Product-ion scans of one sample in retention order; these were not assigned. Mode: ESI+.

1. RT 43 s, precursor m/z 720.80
# m/z | I
704.3132 | 17.9
703.3450 | 20.0
702.3284 | 54.3
690.3735 | 7.8
677.3391 | 17.9
676.3047 | 51.8
609.2933 | 36.8
608.3058 | 34.0
607.2921 | 100.0
589.2456 | 13.8

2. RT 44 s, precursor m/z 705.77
# m/z | I
688.4232 | 25.3
687.4379 | 16.9
686.3889 | 41.7
662.3959 | 24.2
661.4205 | 16.3
660.3911 | 43.1
593.3505 | 58.5
592.3773 | 36.6
591.3364 | 100.0
573.2734 | 10.9

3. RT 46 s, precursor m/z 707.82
# m/z | I
690.3741 | 8.0
689.3611 | 18.7
688.3521 | 45.6
663.4325 | 14.7
662.4248 | 47.3
607.2878 | 8.3
595.3389 | 8.9
594.3551 | 32.1
593.3473 | 100.0
575.2664 | 11.9

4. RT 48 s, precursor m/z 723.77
# m/z | I
706.3566 | 7.3
705.3813 | 21.1
704.3417 | 59.5
692.3304 | 7.9
679.3505 | 17.8
678.3346 | 55.2
611.3311 | 10.9
610.3076 | 30.0
609.3179 | 100.0
591.2370 | 13.4

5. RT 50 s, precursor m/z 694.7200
# m/z | I
677.3579 | 20.4
676.3438 | 65.3
675.4356 | 26.0
651.3321 | 15.2
650.3034 | 53.6
649.4047 | 17.5
594.3539 | 24.3
582.2792 | 29.5
581.2750 | 100.0
563.2352 | 14.5

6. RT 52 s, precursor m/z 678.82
# m/z | I
661.3871 | 15.9
660.3578 | 45.0
659.3749 | 8.1
648.3699 | 8.0
635.3478 | 11.2
634.3452 | 40.8
566.3079 | 32.6
565.3154 | 100.0
547.2659 | 10.9
519.3010 | 7.9

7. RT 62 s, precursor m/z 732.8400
# m/z | I
715.4437 | 13.9
714.4081 | 39.0
702.3669 | 9.8
689.3513 | 11.3
688.3746 | 34.3
670.4073 | 4.9
620.3671 | 31.7
619.3652 | 100.0
601.2679 | 8.3
573.3538 | 7.2

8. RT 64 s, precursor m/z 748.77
# m/z | I
731.3914 | 18.6
730.3913 | 56.2
718.3268 | 10.2
705.3632 | 15.4
704.3340 | 47.2
686.3340 | 6.8
636.3261 | 29.6
635.2992 | 100.0
617.2764 | 13.6
589.3377 | 6.4

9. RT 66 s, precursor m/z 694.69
# m/z | I
677.3463 | 19.1
676.3537 | 61.5
675.4135 | 19.3
664.3449 | 13.7
651.2842 | 14.9
650.2903 | 50.4
649.4058 | 14.8
594.3369 | 18.3
582.2861 | 27.1
581.2743 | 100.0

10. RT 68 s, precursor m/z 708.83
# m/z | I
690.3964 | 32.3
689.3913 | 63.6
677.4154 | 14.6
664.3784 | 24.3
663.4117 | 57.2
609.3238 | 21.9
595.3638 | 31.1
594.3875 | 100.0
593.4247 | 27.5
576.3141 | 11.7

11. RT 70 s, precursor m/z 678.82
# m/z | I
661.3738 | 15.3
660.3599 | 44.2
659.3828 | 8.1
648.3746 | 7.8
635.3465 | 12.0
634.3524 | 39.0
566.3060 | 29.7
565.3121 | 100.0
547.2419 | 10.8
519.3258 | 7.6

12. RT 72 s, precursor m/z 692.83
# m/z | I
676.3420 | 50.7
675.4099 | 23.0
674.3751 | 56.8
673.3988 | 28.8
648.3703 | 46.9
594.3909 | 26.5
593.3355 | 80.0
592.3378 | 29.2
581.2634 | 100.0
579.3599 | 36.4

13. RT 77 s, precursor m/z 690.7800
# m/z | I
673.4222 | 22.1
672.3895 | 65.3
660.3354 | 21.2
647.3719 | 16.6
646.3485 | 54.9
629.2496 | 17.2
592.3460 | 32.1
591.3569 | 100.0
577.3160 | 35.1
527.1776 | 17.9

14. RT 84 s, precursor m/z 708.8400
# m/z | I
690.3605 | 34.7
689.3580 | 61.5
677.3375 | 12.3
664.3663 | 26.4
663.4041 | 58.1
609.3005 | 23.8
595.3400 | 31.4
594.3743 | 100.0
593.4321 | 26.6
576.2800 | 12.4

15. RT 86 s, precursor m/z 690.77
# m/z | I
673.4193 | 21.2
672.4136 | 61.0
660.3525 | 15.5
647.3596 | 15.9
646.3523 | 54.0
593.3868 | 12.9
592.3748 | 33.1
591.3583 | 100.0
577.3453 | 33.2
573.2883 | 11.6

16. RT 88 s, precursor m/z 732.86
# m/z | I
715.4039 | 14.5
714.3895 | 35.8
702.3577 | 11.6
689.4097 | 12.3
688.4233 | 35.2
670.4509 | 5.2
620.3657 | 29.9
619.3804 | 100.0
601.2775 | 9.7
573.4045 | 7.9

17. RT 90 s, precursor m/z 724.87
# m/z | I
706.3889 | 25.4
705.3732 | 70.9
694.2997 | 7.2
693.3522 | 9.1
680.3399 | 20.1
679.3170 | 60.7
611.3234 | 38.3
610.3225 | 100.0
609.3469 | 24.3
592.2896 | 13.7

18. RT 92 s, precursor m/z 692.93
# m/z | I
676.3295 | 54.4
674.3530 | 41.1
673.3413 | 21.6
650.2964 | 31.2
648.3645 | 35.8
594.3649 | 17.7
593.3356 | 61.5
592.3560 | 20.6
581.2636 | 100.0
579.3470 | 27.2

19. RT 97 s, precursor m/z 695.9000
# m/z | I
677.3415 | 32.8
676.3189 | 98.9
666.3293 | 15.0
664.3378 | 18.1
658.3513 | 32.6
651.2819 | 17.8
650.2872 | 57.2
582.3032 | 29.6
581.2766 | 100.0
563.2570 | 14.6

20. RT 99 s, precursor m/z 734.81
# m/z | I
716.3787 | 31.2
715.3999 | 50.3
703.4109 | 8.9
690.3797 | 22.2
689.4045 | 39.9
622.3795 | 9.0
621.3901 | 47.9
620.3585 | 100.0
619.3607 | 18.3
602.3507 | 10.7

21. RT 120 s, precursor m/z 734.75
# m/z | I
717.4044 | 18.9
716.4015 | 57.3
715.4681 | 53.7
703.3503 | 17.6
690.4144 | 53.3
689.4506 | 49.1
622.3399 | 30.5
621.3525 | 98.7
620.3482 | 100.0
619.3787 | 21.0

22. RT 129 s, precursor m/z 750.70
# m/z | I
732.3412 | 44.0
731.3459 | 72.4
719.4016 | 16.3
706.3778 | 30.9
705.3619 | 60.4
704.2825 | 24.1
637.3431 | 65.6
636.3359 | 100.0
635.3833 | 21.0
618.2746 | 13.0

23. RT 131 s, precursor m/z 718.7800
# m/z | I
702.3348 | 49.6
700.4395 | 7.4
690.3455 | 7.9
676.3111 | 23.8
619.3439 | 6.7
607.2804 | 100.0
605.3163 | 12.1
589.2630 | 10.2
563.4564 | 31.2
561.2220 | 6.5

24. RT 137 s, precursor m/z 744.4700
# m/z | I
728.2124 | 33.5
726.3240 | 65.2
725.3360 | 60.6
714.2066 | 39.2
713.1398 | 75.1
707.3007 | 100.0
705.4025 | 34.0
700.2841 | 95.0
699.2092 | 25.2
613.2880 | 72.0

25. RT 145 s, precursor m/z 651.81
# m/z | I
634.3726 | 24.0
633.3716 | 92.8
632.3895 | 8.6
395.2546 | 5.3
377.2769 | 14.7
370.2545 | 6.3
369.2307 | 36.2
352.2749 | 19.6
351.2479 | 100.0
333.2487 | 10.8

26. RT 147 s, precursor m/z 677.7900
# m/z | I
660.2813 | 58.7
659.2519 | 93.4
658.2379 | 24.8
648.3984 | 13.7
646.3598 | 10.5
634.3430 | 19.7
565.3142 | 56.8
395.2638 | 39.0
378.2690 | 22.1
377.2733 | 100.0

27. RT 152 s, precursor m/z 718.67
# m/z | I
702.3810 | 14.5
700.3579 | 26.3
674.3749 | 19.0
619.3326 | 14.2
607.3040 | 27.8
605.3333 | 32.4
577.4773 | 13.0
576.4750 | 16.3
564.3731 | 15.0
563.4034 | 100.0

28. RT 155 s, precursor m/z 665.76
# m/z | I
648.3505 | 23.8
647.3359 | 68.3
646.2858 | 12.6
629.3611 | 8.1
383.2194 | 4.8
370.2475 | 6.9
369.2156 | 38.4
352.2652 | 19.1
351.2690 | 100.0
333.2201 | 12.8

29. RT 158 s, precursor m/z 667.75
# m/z | I
650.3889 | 37.4
649.3484 | 100.0
648.3423 | 96.4
631.3694 | 89.7
419.3157 | 42.9
385.2557 | 53.9
367.2155 | 30.9
352.2670 | 47.7
351.2805 | 42.3
349.2511 | 91.8

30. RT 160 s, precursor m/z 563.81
# m/z | I
554.7532 | 26.4
545.2433 | 37.2
544.2937 | 13.9
489.3890 | 19.8
307.3232 | 14.5
281.2964 | 39.2
252.2104 | 13.6
251.1147 | 78.6
239.0376 | 100.0
233.1479 | 73.4

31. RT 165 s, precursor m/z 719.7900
# m/z | I
702.3306 | 59.8
700.3150 | 11.1
690.3253 | 19.4
676.2998 | 45.6
608.2770 | 16.5
607.2955 | 100.0
605.3370 | 11.4
589.2317 | 13.2
564.4687 | 17.9
563.4410 | 48.2

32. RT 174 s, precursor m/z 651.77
# m/z | I
634.3177 | 27.7
633.3055 | 95.5
632.3569 | 5.7
395.2485 | 5.7
377.2111 | 16.6
370.2652 | 6.6
369.2672 | 35.3
352.2656 | 18.9
351.2519 | 100.0
333.2474 | 10.2

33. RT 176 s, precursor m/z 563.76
# m/z | I
546.2415 | 18.1
545.2264 | 32.2
544.1843 | 13.6
489.3274 | 16.1
307.2713 | 12.9
282.2789 | 15.2
281.2611 | 37.3
251.1267 | 85.9
239.0175 | 100.0
233.2230 | 67.8

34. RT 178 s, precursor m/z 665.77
# m/z | I
648.3925 | 21.0
647.3991 | 60.8
646.3912 | 11.0
629.3139 | 6.0
370.2577 | 6.9
369.2275 | 35.0
352.2602 | 17.8
351.2595 | 100.0
333.2698 | 11.7
309.2731 | 3.6

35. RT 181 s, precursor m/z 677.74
# m/z | I
660.3589 | 51.3
659.3397 | 87.9
658.4012 | 25.0
648.3493 | 9.7
634.3451 | 19.6
565.2963 | 55.0
395.2555 | 41.2
378.2435 | 22.4
377.2672 | 100.0
359.2684 | 11.2

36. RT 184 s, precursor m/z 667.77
# m/z | I
650.3945 | 30.1
649.4033 | 69.9
648.3958 | 100.0
631.3625 | 74.1
419.3120 | 36.8
385.2249 | 46.3
367.2119 | 25.1
352.2706 | 45.2
351.2672 | 38.1
349.2616 | 77.1

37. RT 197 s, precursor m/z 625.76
# m/z | I
608.3621 | 22.1
607.3305 | 97.0
606.3542 | 13.9
589.3243 | 3.3
370.2406 | 7.1
369.2223 | 35.4
352.2643 | 20.0
351.2493 | 100.0
333.2595 | 8.7
324.2982 | 2.3

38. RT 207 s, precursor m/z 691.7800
# m/z | I
674.3889 | 38.0
673.4049 | 63.9
672.4211 | 30.8
660.3032 | 17.2
646.2493 | 18.3
593.3787 | 30.1
591.3868 | 28.7
395.2711 | 38.5
378.2758 | 22.6
377.2877 | 100.0

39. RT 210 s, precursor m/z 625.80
# m/z | I
608.3801 | 22.5
607.3304 | 94.6
606.3784 | 12.2
589.2817 | 2.9
370.3250 | 7.7
369.2339 | 34.8
352.2540 | 21.2
351.2485 | 100.0
333.3260 | 9.1
323.1862 | 2.4

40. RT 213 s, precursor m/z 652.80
# m/z | I
635.4485 | 8.2
634.3541 | 34.3
633.3314 | 100.0
395.2072 | 5.4
377.2512 | 12.8
370.2193 | 7.2
369.2355 | 25.1
352.2629 | 18.9
351.2448 | 74.9
333.2278 | 7.0

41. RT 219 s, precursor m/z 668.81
# m/z | I
650.4473 | 39.9
649.3583 | 100.0
632.4404 | 26.0
631.3702 | 78.8
419.3611 | 27.5
385.2452 | 35.0
367.1862 | 20.5
349.2362 | 55.3
311.2990 | 20.8
283.2337 | 17.3

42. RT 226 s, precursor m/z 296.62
# m/z | I
287.1158 | 19.4
279.0704 | 76.5
278.0684 | 100.0
269.0497 | 35.8
268.0985 | 39.8
254.1696 | 21.8
253.1016 | 31.7
252.0953 | 22.8
251.1010 | 17.3
225.0237 | 16.2

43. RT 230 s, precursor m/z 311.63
# m/z | I
294.0952 | 47.9
293.0609 | 55.5
247.2400 | 50.8
149.0072 | 79.2
134.9319 | 93.2
120.8846 | 100.0
110.8564 | 53.5
108.9901 | 58.4
106.9693 | 52.6
96.9112 | 54.7

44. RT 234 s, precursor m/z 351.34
# m/z | I
341.7991 | 12.6
334.2665 | 19.1
333.1681 | 100.0
323.2337 | 13.5
309.2453 | 17.8
306.2441 | 31.3
280.2289 | 9.2
264.2156 | 7.7
254.2103 | 7.8
114.8815 | 58.5

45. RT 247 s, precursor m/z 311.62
# m/z | I
293.0797 | 60.5
265.1628 | 49.0
247.2123 | 55.1
149.0608 | 75.0
134.9183 | 100.0
120.9809 | 81.8
110.8488 | 55.8
108.8976 | 59.3
106.8538 | 52.1
94.8559 | 66.5

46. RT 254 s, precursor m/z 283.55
# m/z | I
265.8945 | 63.7
264.8570 | 100.0
219.1004 | 32.1
149.0852 | 42.3
135.0493 | 70.6
120.9025 | 62.0
108.9804 | 54.2
106.8703 | 38.4
96.9273 | 66.9
92.9316 | 37.7

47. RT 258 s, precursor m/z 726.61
# m/z | I
709.3788 | 10.8
708.3058 | 28.1
707.2950 | 22.5
696.2747 | 20.8
695.3778 | 5.6
684.2589 | 33.2
683.2916 | 100.0
681.3377 | 10.1
612.3317 | 8.9
585.3802 | 11.5

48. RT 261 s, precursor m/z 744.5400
# m/z | I
726.3162 | 28.0
725.3765 | 24.1
714.1937 | 18.8
713.1205 | 8.0
708.2736 | 10.5
707.3301 | 8.3
701.4388 | 12.9
700.3254 | 24.8
603.4629 | 100.0
589.5015 | 8.2

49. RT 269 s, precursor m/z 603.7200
# m/z | I
586.2979 | 89.2
585.3522 | 100.0
584.4235 | 64.2
561.3749 | 60.8
558.1263 | 44.4
529.4903 | 39.8
279.2916 | 92.4
261.2897 | 41.2
251.2305 | 51.7
233.2805 | 50.0

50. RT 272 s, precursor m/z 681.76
# m/z | I
664.4620 | 70.5
663.4121 | 100.0
662.3353 | 66.4
646.4981 | 35.3
645.3354 | 62.2
636.3027 | 25.9
433.3234 | 40.7
385.2244 | 58.4
367.2644 | 24.1
349.1630 | 91.9

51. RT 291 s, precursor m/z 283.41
# m/z | I
265.0764 | 100.0
264.0783 | 56.4
254.1219 | 95.3
238.2272 | 54.5
149.0912 | 54.6
135.0290 | 62.2
120.9860 | 53.4
108.9595 | 60.5
96.8990 | 62.4
94.9279 | 99.6

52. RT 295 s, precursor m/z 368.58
# m/z | I
360.1733 | 3.1
358.7049 | 4.2
352.2144 | 3.9
351.2184 | 100.0
350.2271 | 26.2
349.2000 | 25.8
323.2307 | 6.6
306.2800 | 5.6
157.0793 | 3.4
114.9473 | 17.0

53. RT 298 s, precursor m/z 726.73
# m/z | I
708.3649 | 50.0
707.3406 | 95.5
696.2572 | 73.5
695.3859 | 23.5
684.3435 | 21.5
683.3377 | 56.2
682.4095 | 18.4
681.3447 | 75.9
612.3157 | 100.0
611.3283 | 34.2

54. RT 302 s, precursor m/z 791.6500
# m/z | I
773.0450 | 4.2
772.4114 | 5.5
761.3149 | 4.6
760.3925 | 21.8
759.6301 | 6.7
758.4973 | 3.9
596.5114 | 33.1
595.5078 | 100.0
594.5178 | 27.8
593.4581 | 6.4

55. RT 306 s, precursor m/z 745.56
# m/z | I
728.4583 | 20.5
727.3444 | 32.2
726.2729 | 62.5
715.1948 | 38.8
714.1321 | 96.7
700.0555 | 19.1
613.1839 | 53.8
604.4650 | 33.6
603.4450 | 100.0
589.4540 | 51.6

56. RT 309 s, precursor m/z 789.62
# m/z | I
774.6430 | 12.2
773.8831 | 8.4
771.3003 | 19.0
766.1078 | 12.0
759.1873 | 14.5
758.3014 | 24.5
757.4551 | 21.4
605.5431 | 17.9
594.4831 | 34.7
593.4174 | 100.0

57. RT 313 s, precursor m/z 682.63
# m/z | I
665.3908 | 43.7
664.3381 | 83.2
663.3535 | 100.0
646.4202 | 21.8
645.3547 | 80.2
551.3204 | 21.6
433.4563 | 35.3
385.2622 | 39.4
367.3094 | 25.1
349.3204 | 69.7

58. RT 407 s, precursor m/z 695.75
# m/z | I
678.3652 | 12.4
677.3456 | 27.3
676.3130 | 66.4
666.3581 | 11.5
651.3085 | 15.9
650.2968 | 56.3
583.2576 | 13.5
582.2703 | 27.9
581.2516 | 100.0
563.2314 | 16.2

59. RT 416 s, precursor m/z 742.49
# m/z | I
725.4458 | 36.3
724.3041 | 72.9
723.3412 | 100.0
713.4557 | 23.2
712.3866 | 48.6
711.5247 | 37.0
699.4335 | 14.8
697.3832 | 34.4
684.3630 | 43.6
628.2930 | 53.3

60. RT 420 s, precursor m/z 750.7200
# m/z | I
732.3964 | 35.0
731.4116 | 70.6
719.3995 | 15.3
706.3457 | 24.6
705.3648 | 60.1
704.2570 | 17.5
637.3380 | 47.8
636.3417 | 100.0
635.3441 | 21.4
618.2752 | 13.0

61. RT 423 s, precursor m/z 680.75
# m/z | I
663.4380 | 27.6
662.4343 | 43.2
661.3441 | 100.0
645.4220 | 16.8
635.3060 | 31.5
567.3265 | 17.2
566.3175 | 49.1
379.3658 | 19.1
378.2842 | 17.3
349.2385 | 20.5

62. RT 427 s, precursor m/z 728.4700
# m/z | I
710.5311 | 21.0
709.7480 | 17.1
709.1514 | 18.4
705.2691 | 9.2
699.4881 | 11.6
698.3198 | 55.3
697.4594 | 9.8
685.4214 | 46.6
684.3305 | 100.0
682.5081 | 14.0

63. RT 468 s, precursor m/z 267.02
# m/z | I
249.9415 | 12.7
249.0739 | 25.6
248.1221 | 37.9
239.0918 | 10.2
238.2158 | 47.6
221.0912 | 16.0
220.2818 | 13.9
183.0337 | 100.0
153.9956 | 8.9
108.9526 | 12.6

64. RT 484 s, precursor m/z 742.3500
# m/z | I
724.3131 | 18.1
723.3461 | 6.2
712.7273 | 2.3
712.1593 | 100.0
700.3192 | 2.9
699.3380 | 80.1
685.3555 | 19.1
684.4059 | 33.5
682.2875 | 19.8
601.1788 | 3.6

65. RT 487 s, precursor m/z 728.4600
# m/z | I
710.6709 | 11.4
709.4269 | 18.7
699.3165 | 9.2
698.3094 | 86.0
697.3603 | 24.9
686.3209 | 4.9
685.4014 | 50.2
684.3173 | 100.0
683.3668 | 7.1
668.3703 | 19.5

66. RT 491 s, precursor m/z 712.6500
# m/z | I
695.3203 | 11.4
694.2770 | 17.8
693.3478 | 41.4
683.4011 | 24.4
682.4132 | 100.0
670.3624 | 15.4
669.4752 | 52.5
667.6802 | 9.2
666.3179 | 9.1
655.4546 | 5.6

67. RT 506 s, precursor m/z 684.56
# m/z | I
667.2993 | 35.2
666.3344 | 100.0
665.3109 | 38.1
654.4833 | 8.1
640.4201 | 8.3
553.2540 | 19.1
531.3060 | 7.5
440.2902 | 27.8
419.2822 | 10.8
362.2780 | 7.6

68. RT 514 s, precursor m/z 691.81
# m/z | I
674.3854 | 68.9
673.3972 | 68.5
672.4134 | 46.6
648.3520 | 34.8
646.3148 | 36.9
593.3399 | 72.4
591.3262 | 58.3
579.4045 | 41.3
395.2446 | 39.4
377.2725 | 100.0

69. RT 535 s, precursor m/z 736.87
# m/z | I
719.4258 | 18.5
718.5159 | 75.9
717.4064 | 92.0
692.4302 | 40.3
691.3934 | 65.6
624.3093 | 26.4
623.3297 | 88.8
622.3505 | 100.0
621.4580 | 23.7
582.2918 | 47.7

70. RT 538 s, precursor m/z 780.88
# m/z | I
764.0905 | 12.3
763.2219 | 46.7
762.3209 | 100.0
761.4305 | 61.0
750.3300 | 59.0
749.3669 | 13.9
744.2802 | 15.6
737.3951 | 25.3
735.3351 | 24.6
524.2401 | 39.6

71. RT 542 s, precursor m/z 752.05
# m/z | I
734.4072 | 7.0
733.3558 | 30.2
732.3628 | 62.4
707.4139 | 19.5
706.3661 | 55.2
639.3654 | 8.7
638.3514 | 34.0
637.3199 | 100.0
636.3802 | 9.8
619.2481 | 14.2

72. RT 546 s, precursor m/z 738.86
# m/z | I
720.3731 | 100.0
719.3958 | 73.0
708.3286 | 31.0
695.4717 | 81.4
694.4182 | 42.2
693.3184 | 57.0
625.3800 | 82.7
624.3102 | 58.1
583.2857 | 30.9
582.2642 | 80.9

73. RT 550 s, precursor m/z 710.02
# m/z | I
692.3740 | 20.7
691.3855 | 36.2
690.3366 | 100.0
678.3478 | 18.8
665.3624 | 23.4
664.3432 | 79.6
610.3746 | 17.7
609.2847 | 61.5
595.3133 | 82.9
594.2916 | 17.0

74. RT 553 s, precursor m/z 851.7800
# m/z | I
834.2714 | 15.3
833.3328 | 37.1
792.3177 | 19.7
791.2820 | 90.4
690.2482 | 17.3
689.2300 | 100.0
672.3267 | 15.1
671.2446 | 54.2
527.2080 | 47.8
509.1639 | 23.4

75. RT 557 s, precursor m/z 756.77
# m/z | I
739.2963 | 21.8
738.3716 | 60.1
737.2646 | 12.9
727.3082 | 19.6
726.3997 | 100.0
725.7278 | 22.6
713.4492 | 14.0
712.4377 | 30.2
699.3323 | 89.6
643.3303 | 38.9

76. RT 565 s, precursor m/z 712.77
# m/z | I
696.3613 | 11.0
695.4516 | 23.5
694.3818 | 37.1
693.3129 | 38.9
684.3893 | 30.2
683.3737 | 21.8
682.3308 | 100.0
598.3672 | 8.0
583.2460 | 14.5
468.2126 | 12.3

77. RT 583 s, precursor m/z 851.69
# m/z | I
833.2639 | 34.7
832.2673 | 19.7
820.1663 | 20.3
792.1917 | 24.5
791.1975 | 93.7
690.2977 | 26.1
689.1875 | 100.0
671.1716 | 49.2
527.2341 | 40.8
509.1664 | 25.3

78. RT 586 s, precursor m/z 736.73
# m/z | I
718.4229 | 65.1
717.4008 | 92.8
705.3196 | 19.6
692.3730 | 44.2
691.3118 | 68.5
624.3098 | 19.3
623.3336 | 67.9
622.3448 | 100.0
621.3661 | 24.4
582.2247 | 25.5

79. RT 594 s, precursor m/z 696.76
# m/z | I
679.3278 | 19.1
678.3277 | 67.8
677.3039 | 90.6
667.5507 | 17.9
666.3963 | 65.1
652.3125 | 25.3
651.3236 | 58.4
583.2696 | 43.4
582.2820 | 100.0
581.3051 | 25.6

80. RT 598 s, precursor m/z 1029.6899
# m/z | I
1011.9813 | 12.5
1011.2264 | 27.8
1010.2460 | 11.7
970.3347 | 36.2
969.3051 | 100.0
909.3093 | 11.9
868.2643 | 19.6
867.2917 | 62.3
849.2332 | 21.1
705.1820 | 20.0

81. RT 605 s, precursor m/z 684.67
# m/z | I
667.3358 | 34.4
666.3111 | 100.0
665.3052 | 39.3
654.3930 | 9.9
640.3489 | 9.7
585.3922 | 17.2
553.2866 | 14.9
531.3297 | 9.1
440.1880 | 30.1
419.1278 | 10.7

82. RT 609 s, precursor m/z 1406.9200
# m/z | I
1386.4932 | 25.5
1381.9160 | 27.1
1374.7203 | 17.4
1360.6566 | 43.8
1359.0166 | 59.0
722.4498 | 100.0
721.4153 | 17.7
720.5161 | 29.2
704.5378 | 20.7
690.2599 | 18.5

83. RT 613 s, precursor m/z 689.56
# m/z | I
672.3461 | 61.7
670.3943 | 20.0
660.4165 | 20.5
646.4343 | 44.8
628.3586 | 10.6
591.3177 | 100.0
577.4151 | 34.1
575.4274 | 9.4
573.3605 | 11.4
527.2193 | 12.1

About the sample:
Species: Serratia ficaria
Instrument: LTQ FT
Study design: A survey of about 40 microbial strains from around the world, each sampled directly from the culture by real-time flow-probe mass spectrometry. The runs differ mainly by species and strain, with no treatment design.
Run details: material: microbial culture; method: flow-probe liquid microjunction sampling, LTQ FT, MS1
Title: 40 Microbial Strains Worldwide Real-Time Metabolomics Using Flow-Probe Raw Thermo Files
